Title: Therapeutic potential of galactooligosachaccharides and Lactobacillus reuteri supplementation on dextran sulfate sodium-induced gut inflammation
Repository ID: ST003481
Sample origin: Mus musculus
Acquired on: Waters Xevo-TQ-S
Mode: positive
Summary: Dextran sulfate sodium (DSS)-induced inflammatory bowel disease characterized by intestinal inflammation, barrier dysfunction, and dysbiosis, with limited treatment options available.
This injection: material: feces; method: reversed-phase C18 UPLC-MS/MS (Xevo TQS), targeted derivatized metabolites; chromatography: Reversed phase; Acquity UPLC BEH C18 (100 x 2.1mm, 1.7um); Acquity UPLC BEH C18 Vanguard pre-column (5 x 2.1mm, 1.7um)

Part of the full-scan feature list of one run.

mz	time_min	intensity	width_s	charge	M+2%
300.100	6.05	2.9e5	3	-	-
331.110	6.11	3.5e4	4	-	-
341.010	6.14	2.1e4	1	-	-
395.200	6.15	4.7e5	3	-	-
297.100	6.16	4.4e4	3	-	-
331.110	6.21	1.3e5	3	-	-
300.100	6.22	1.0e4	5	-	-
263.090	6.23	5.1e6	3	-	-
403.100	6.25	1.6e7	3	-	-
297.100	6.31	2.7e4	1	-	-
300.100	6.35	6.0e4	3	-	-
341.010	6.37	1.4e6	3	-	-
297.100	6.39	9.1e3	5	-	-
395.200	6.42	1.5e4	2	-	-
331.110	6.45	3.8e3	3	-	-
300.100	6.46	2.9e4	2	-	-
263.090	6.49	2.1e4	2	-	-
331.110	6.54	4.2e3	2	-	-
297.100	6.55	1.5e4	3	-	-
341.010	6.55	7.4e3	3	-	-
395.200	6.59	8.6e3	1	-	-
331.110	6.69	6.0e3	3	-	-
341.010	6.74	1.1e4	2	-	-
403.100	6.75	2.0e5	3	-	-
395.200	6.75	4.4e3	1	-	-
263.090	6.76	1.9e4	4	-	-
297.100	6.79	9.3e3	8	-	-
331.110	6.79	1.1e4	2	-	-
300.100	6.84	1.7e4	6	-	-
395.200	6.87	3.7e3	3	-	-
263.090	6.92	4.6e3	4	-	-
331.110	6.93	1.3e4	2	-	-
395.200	6.93	4.3e3	3	-	-
341.010	6.95	6.2e3	4	-	-
